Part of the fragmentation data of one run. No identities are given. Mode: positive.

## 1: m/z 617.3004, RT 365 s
105.036 100
121.099 41
149.101 43
177.092 66
356.932 39
358.184 38
398.270 43
442.060 38
447.238 39
579.335 36

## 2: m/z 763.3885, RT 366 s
146.981 7
365.136 14
366.143 5
421.233 100
422.234 23
423.239 11

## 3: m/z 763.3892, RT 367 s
146.981 8
221.056 4
321.145 4
365.135 16
421.234 100
422.235 24

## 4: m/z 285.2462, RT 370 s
95.086 35
137.133 30
161.130 51
165.130 34
193.157 54
217.192 42
231.213 37
237.219 85
249.212 31
267.229 100

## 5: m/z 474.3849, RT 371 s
133.099 46
177.128 46
213.110 44
236.150 100
243.162 61
261.176 67
393.158 47
411.170 54
429.171 60
456.367 54

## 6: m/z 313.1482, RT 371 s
91.054 39
92.057 11
149.023 100
149.059 29
150.028 9
163.148 14
193.161 10
263.235 11
279.231 14
311.198 14

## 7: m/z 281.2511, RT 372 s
107.088 57
111.115 100
121.101 51
135.116 64
149.131 63
179.144 51
189.167 62
219.210 61
245.229 93
263.236 92

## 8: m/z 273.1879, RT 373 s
109.104 8
121.100 9
157.105 8
195.081 7
197.132 18
210.105 10
225.126 12
235.202 7
255.174 20
273.186 100

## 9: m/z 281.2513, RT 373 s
121.029 11
121.100 8
123.121 7
149.023 100
150.028 15
161.133 8
219.214 8
229.197 7
245.222 9
257.145 7

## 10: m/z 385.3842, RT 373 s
271.166 5
324.326 100
325.327 23
385.379 63

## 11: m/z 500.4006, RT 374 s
159.108 43
236.149 100
307.140 43
316.151 53
327.200 57
467.330 42
479.341 55
482.392 55
497.359 83
498.330 52

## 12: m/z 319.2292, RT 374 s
166.169 15
193.167 21
201.159 15
205.120 15
239.141 33
275.151 34
279.187 17
285.239 21
301.217 27
317.203 100

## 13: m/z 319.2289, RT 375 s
159.123 4
164.148 4
193.190 4
201.122 5
245.231 4
257.147 5
286.244 4
299.060 4
317.207 4
319.224 100

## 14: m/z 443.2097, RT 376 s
95.088 8
108.989 10
111.081 9
191.173 8
194.069 8
300.153 9
301.142 8
340.326 9
363.251 16
443.205 100

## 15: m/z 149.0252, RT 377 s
112.958 2
121.028 15
122.035 3
127.927 3
130.007 2
131.006 2
132.055 2
149.024 100

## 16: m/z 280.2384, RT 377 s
107.086 7
121.029 6
121.102 7
135.080 6
149.023 100
149.097 13
150.027 9
219.208 12
243.210 9
261.220 11

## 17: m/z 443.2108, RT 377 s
143.108 74
147.093 58
188.056 58
195.119 100
200.075 61
249.107 63
280.178 71
361.273 68
441.192 61
441.295 68

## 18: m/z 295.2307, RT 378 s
125.097 14
155.140 15
165.135 13
193.159 32
197.154 49
249.217 16
257.251 14
277.216 100
278.220 24
279.229 25

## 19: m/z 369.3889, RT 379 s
107.084 1
109.103 1
324.325 13
324.953 1
325.328 3
326.327 1
345.206 1
350.281 1
367.136 1
369.384 100

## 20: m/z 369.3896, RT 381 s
107.088 2
161.133 1
228.129 1
253.212 1
324.326 22
325.328 5
327.194 2
329.209 1
367.321 1
369.385 100

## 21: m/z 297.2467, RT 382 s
109.103 10
161.098 12
169.161 35
183.138 100
184.140 13
233.225 25
251.237 54
252.240 18
257.250 16
279.233 24

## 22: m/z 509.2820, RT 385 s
193.159 5
429.319 100
430.322 26
431.319 6
507.329 13

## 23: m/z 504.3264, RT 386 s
133.085 11
239.148 6
359.204 9
407.335 100
408.338 23
424.363 50
425.363 14
485.344 23
486.358 9
502.378 9

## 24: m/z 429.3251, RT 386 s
121.029 21
135.120 16
175.101 18
179.087 21
201.119 17
211.930 20
324.326 100
325.330 39
329.206 18
427.285 44

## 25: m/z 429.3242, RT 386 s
127.112 3
131.984 3
192.193 3
232.129 3
311.291 3
324.327 12
325.332 5
330.242 3
427.389 4
429.318 100

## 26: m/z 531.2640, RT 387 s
107.014 14
142.938 23
287.985 13
403.242 18
411.299 15
452.395 31
453.392 15
471.308 14
511.334 14
529.349 100

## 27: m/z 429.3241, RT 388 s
109.101 4
228.015 4
282.128 4
297.184 9
324.322 11
325.323 6
326.362 4
369.298 4
427.381 7
429.318 100

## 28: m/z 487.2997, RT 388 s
95.057 12
177.110 14
239.149 16
257.250 16
265.151 11
329.209 32
407.335 100
408.339 44
484.340 12
485.287 68

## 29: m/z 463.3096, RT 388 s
87.103 12
109.102 10
219.139 10
385.287 10
402.184 11
425.315 10
427.302 10
445.295 10
461.323 10
463.305 100

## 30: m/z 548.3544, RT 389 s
133.085 17
283.170 7
451.362 76
452.367 33
468.388 100
469.391 37
470.392 16
473.340 11
545.344 16
546.399 7

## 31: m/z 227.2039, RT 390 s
109.101 28
121.101 35
125.096 32
135.116 56
139.111 38
149.133 29
153.127 35
191.179 100
192.183 27
209.190 44

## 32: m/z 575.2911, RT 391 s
142.938 6
151.033 3
271.163 6
283.156 3
427.297 3
455.336 5
495.322 3
495.395 4
496.422 3
575.283 100

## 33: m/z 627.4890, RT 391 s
321.237 10
325.235 100
326.237 15
337.100 8
345.249 11
527.256 7
561.330 7
585.380 9
624.939 12
625.314 35

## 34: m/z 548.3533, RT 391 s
195.009 17
280.112 21
387.250 18
451.362 99
452.367 25
468.392 100
473.341 18
529.378 26
545.343 38
546.344 24

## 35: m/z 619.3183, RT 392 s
142.939 5
195.058 2
239.085 4
265.103 2
319.222 5
499.361 15
500.361 4
515.357 2
539.365 2
619.310 100

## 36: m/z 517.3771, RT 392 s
123.040 16
265.142 11
283.158 10
415.266 10
417.238 10
417.750 10
497.434 9
514.361 18
515.363 20
517.371 100

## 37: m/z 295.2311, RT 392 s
95.086 21
121.101 41
125.059 29
135.117 38
137.131 21
181.154 19
233.226 100
257.248 21
261.218 20
277.218 60

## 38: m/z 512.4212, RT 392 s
133.085 40
177.114 42
221.139 23
257.245 20
327.196 39
339.285 24
475.328 22
495.389 100
509.340 26
512.415 47

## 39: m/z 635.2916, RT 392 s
189.011 11
337.098 19
538.331 12
539.417 21
540.419 12
556.441 92
557.447 28
633.269 11
633.406 29
635.285 100

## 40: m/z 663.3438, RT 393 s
142.939 3
239.086 4
265.100 4
309.129 3
543.388 17
544.390 10
561.389 3
562.403 5
563.402 4
663.336 100

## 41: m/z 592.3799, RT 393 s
177.113 9
265.218 6
370.208 6
491.276 6
495.388 41
496.389 11
512.415 100
513.421 33
514.420 17
517.368 7

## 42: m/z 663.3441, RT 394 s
195.062 3
239.086 2
363.244 2
543.385 12
544.388 5
561.397 2
562.398 2
563.404 3
583.439 3
663.336 100

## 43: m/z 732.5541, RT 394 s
161.123 11
301.262 10
309.180 10
315.284 10
397.241 10
605.421 16
606.434 10
649.443 13
715.522 24
732.548 100

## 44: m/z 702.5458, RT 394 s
587.409 7
602.469 5
605.424 100
606.425 38
607.424 9
685.508 7
702.540 35

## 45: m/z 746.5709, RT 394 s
117.090 10
147.089 10
483.366 12
649.451 57
650.458 18
663.353 13
729.539 22
730.537 11
742.292 11
746.564 100

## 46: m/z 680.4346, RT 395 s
265.161 7
365.134 10
415.259 8
583.440 20
584.451 8
585.462 8
600.466 100
601.469 27
602.474 8
605.423 25

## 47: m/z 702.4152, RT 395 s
587.414 5
605.424 100
606.425 34
607.428 10

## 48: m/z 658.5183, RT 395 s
133.087 14
221.138 12
319.220 7
543.384 6
561.396 100
562.401 45
563.408 19
577.357 7
641.480 26
658.510 68

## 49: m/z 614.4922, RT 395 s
173.151 17
265.153 17
271.265 18
309.188 20
319.213 14
320.228 14
321.235 19
415.253 24
597.456 100
598.468 18

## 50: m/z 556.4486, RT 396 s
133.086 22
151.113 13
177.111 12
257.241 23
301.276 12
371.230 31
539.416 92
540.416 32
541.420 16
556.440 100

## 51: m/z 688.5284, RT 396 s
177.094 7
219.113 8
279.157 7
375.239 9
605.419 100
606.426 32
607.423 20
608.427 9
671.492 10
672.508 7

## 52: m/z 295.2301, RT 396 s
97.063 17
109.101 25
113.059 60
115.039 21
125.061 29
151.076 42
165.164 22
249.221 29
277.215 100
278.214 22

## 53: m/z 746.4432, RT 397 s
133.089 4
649.451 100
650.452 31
651.452 9
729.536 5

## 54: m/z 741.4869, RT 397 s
221.140 6
227.131 5
413.200 6
414.194 5
483.368 8
627.501 5
644.490 100
645.499 27
646.498 9
649.449 57

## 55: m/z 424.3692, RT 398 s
133.088 28
177.110 16
195.122 7
221.138 9
239.150 32
257.247 14
301.269 8
363.307 12
407.337 100
408.341 28

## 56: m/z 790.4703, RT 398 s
594.618 4
675.468 5
688.503 4
689.522 7
690.521 5
693.473 100
694.484 42
695.477 17
773.566 5
790.473 6

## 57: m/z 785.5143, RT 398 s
119.088 9
225.115 11
251.078 11
510.241 10
671.503 14
688.521 100
689.524 29
690.530 13
693.472 63
748.398 10

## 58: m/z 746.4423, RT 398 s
193.087 8
418.238 8
483.083 8
645.488 10
649.447 100
650.456 32
651.454 10
680.497 8
729.540 18
730.530 13

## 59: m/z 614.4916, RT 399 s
177.111 9
265.167 12
315.291 18
337.102 11
415.257 10
416.266 10
597.456 69
598.471 14
612.449 12
614.484 100

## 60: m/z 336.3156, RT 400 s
127.149 11
133.086 32
134.084 8
151.096 100
222.140 8
224.138 8
258.248 13
319.284 69
320.287 20
334.210 9

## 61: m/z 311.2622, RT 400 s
95.086 6
107.087 9
150.138 7
219.116 6
219.210 15
237.220 20
261.217 6
293.256 6
309.200 16
311.258 100

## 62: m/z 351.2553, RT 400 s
97.103 39
112.030 33
133.089 36
151.096 100
192.140 38
295.281 43
309.199 35
312.213 36
333.297 52
348.243 36

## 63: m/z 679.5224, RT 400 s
348.239 12
351.250 100
352.254 25
353.256 4
512.376 8

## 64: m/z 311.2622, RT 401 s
109.100 39
111.082 39
123.118 42
135.116 69
149.131 48
181.153 53
219.211 74
237.222 100
309.126 40
309.202 49

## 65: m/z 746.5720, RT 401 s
127.148 8
133.087 8
177.111 10
403.353 6
424.244 5
547.320 9
729.539 21
730.542 13
744.493 5
746.563 100

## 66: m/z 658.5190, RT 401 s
133.086 9
221.140 7
309.183 6
353.220 6
459.279 12
460.269 6
641.481 33
642.490 10
643.488 9
658.511 100

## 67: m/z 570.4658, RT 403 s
133.087 18
143.105 7
183.211 7
221.135 8
283.172 8
315.288 8
371.230 19
553.431 65
554.433 17
570.458 100

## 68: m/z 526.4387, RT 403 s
133.086 18
265.168 12
301.175 15
327.201 68
328.205 13
387.250 13
397.269 15
413.262 16
509.404 100
510.409 44

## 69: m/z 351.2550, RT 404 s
99.080 21
151.096 100
185.015 22
191.001 23
225.083 24
268.019 23
269.081 23
295.288 21
331.308 24
348.745 51

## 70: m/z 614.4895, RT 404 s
133.083 7
177.114 8
221.136 10
321.236 7
339.251 12
415.247 14
597.456 43
598.462 39
599.463 10
614.484 100

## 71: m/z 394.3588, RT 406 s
109.985 6
133.087 17
173.140 7
177.114 15
195.123 100
196.125 18
214.028 7
377.326 87
378.328 10
379.331 6

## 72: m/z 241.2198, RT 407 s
97.101 31
121.101 38
125.096 33
135.118 55
139.112 36
149.132 93
153.127 52
163.147 31
205.195 100
223.205 52

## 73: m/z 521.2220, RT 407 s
105.070 6
107.087 7
111.081 10
143.107 8
159.100 7
181.121 6
315.188 8
399.312 18
519.364 9
521.216 100

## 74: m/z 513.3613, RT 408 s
105.035 6
145.101 6
177.094 20
377.177 6
377.207 6
397.269 11
398.272 5
399.281 7
455.306 6
513.355 100

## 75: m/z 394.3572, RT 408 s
117.053 8
133.087 33
151.096 15
183.219 8
195.123 100
196.123 13
257.080 8
353.172 13
354.172 10
377.325 91

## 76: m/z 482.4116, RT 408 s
133.082 20
177.112 18
241.217 19
283.176 72
315.287 16
399.307 46
400.307 23
465.375 100
466.380 40
467.377 22

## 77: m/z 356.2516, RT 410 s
95.086 57
105.032 55
113.135 57
125.092 59
163.073 57
197.229 89
259.265 61
263.231 100
306.893 64
313.117 57

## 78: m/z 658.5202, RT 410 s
183.214 14
271.189 10
321.241 18
339.252 100
340.251 28
377.162 11
459.279 12
617.365 14
618.369 13
641.481 26

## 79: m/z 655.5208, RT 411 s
339.251 100
340.253 23
341.253 5
641.489 4

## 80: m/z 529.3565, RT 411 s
133.085 55
265.145 25
327.200 100
371.249 24
397.274 49
509.401 90
510.407 54
526.434 25
527.340 59
527.431 68

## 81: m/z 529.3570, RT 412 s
221.110 15
327.202 36
397.271 16
471.308 15
509.401 44
510.406 30
526.433 23
527.337 21
527.429 14
529.350 100

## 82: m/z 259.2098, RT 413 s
119.084 16
128.061 20
130.072 17
143.108 16
147.078 22
150.096 17
175.112 100
176.111 18
189.121 17
215.131 22

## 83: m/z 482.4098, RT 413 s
133.086 24
177.113 12
201.117 9
271.261 10
272.266 10
283.176 100
284.183 22
315.288 12
465.378 79
466.381 25

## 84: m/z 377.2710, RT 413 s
127.112 6
128.148 7
133.087 9
195.120 26
259.239 10
260.245 6
281.247 16
315.309 7
341.258 6
377.266 100

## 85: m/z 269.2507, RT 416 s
103.074 15
123.114 10
149.134 9
191.182 11
205.184 8
211.204 33
229.216 100
230.221 21
247.226 31
248.232 12

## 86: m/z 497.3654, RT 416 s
111.047 7
179.111 4
285.173 8
303.181 12
321.165 5
362.797 4
479.360 5
480.356 5
495.349 12
497.359 100

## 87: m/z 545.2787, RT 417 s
211.209 15
317.179 16
329.209 35
330.208 16
331.205 15
387.248 17
413.248 16
465.373 14
543.329 31
545.275 100

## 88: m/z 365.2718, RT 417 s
243.093 21
251.042 38
285.135 71
303.146 100
319.151 20
321.157 62
339.169 57
340.175 18
344.167 31
363.268 24

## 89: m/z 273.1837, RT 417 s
104.079 9
159.133 11
211.207 8
212.210 9
229.218 11
230.219 100
231.224 18
232.225 9
248.232 32
249.234 9

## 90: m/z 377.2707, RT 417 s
93.057 5
120.081 16
149.063 4
166.086 10
211.201 5
334.268 5
336.310 5
374.304 7
375.293 5
377.266 100

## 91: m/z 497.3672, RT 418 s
149.139 10
251.163 9
267.162 20
273.177 43
285.173 36
303.184 58
304.184 29
371.297 14
495.340 28
497.360 100

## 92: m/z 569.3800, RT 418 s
286.179 10
300.290 10
371.231 12
487.360 100
488.361 44
489.362 10
551.360 11
553.429 26
554.435 10
567.348 10

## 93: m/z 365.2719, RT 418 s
110.978 20
140.992 23
147.121 22
283.134 34
285.133 100
301.150 25
303.141 72
321.153 77
339.165 60
344.166 26

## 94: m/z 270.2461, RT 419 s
95.085 7
97.101 5
103.075 6
117.090 5
211.204 16
212.206 6
229.216 100
230.220 19
247.226 40
248.229 8

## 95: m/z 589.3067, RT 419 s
127.988 51
142.938 57
282.128 63
303.188 38
337.174 38
469.344 40
528.368 60
546.356 86
551.360 60
569.370 100

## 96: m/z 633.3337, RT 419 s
141.115 14
289.183 5
338.115 5
513.376 13
514.388 9
629.228 5
630.237 15
631.244 8
631.410 11
633.327 100

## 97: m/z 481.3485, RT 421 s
148.001 7
177.115 9
183.210 8
283.172 13
331.232 6
463.329 10
465.382 17
466.391 6
479.355 7
481.342 100

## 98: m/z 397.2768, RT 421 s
105.072 32
131.088 32
133.100 29
147.118 37
173.134 23
195.122 35
201.164 26
261.224 23
275.274 24
395.367 100

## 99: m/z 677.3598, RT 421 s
142.944 8
225.121 8
239.080 11
332.145 12
411.313 9
557.394 30
558.404 10
627.438 9
674.508 10
677.350 100

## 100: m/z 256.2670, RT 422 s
110.976 73
125.096 100
144.138 50
149.133 50
161.090 50
205.193 52
206.124 52
233.208 58
238.235 52
240.139 55

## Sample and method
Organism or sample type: Homo sapiens
Acquired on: maXis
Study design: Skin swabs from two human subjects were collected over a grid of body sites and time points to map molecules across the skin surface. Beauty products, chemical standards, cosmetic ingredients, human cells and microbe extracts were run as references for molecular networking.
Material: skin swab
Title: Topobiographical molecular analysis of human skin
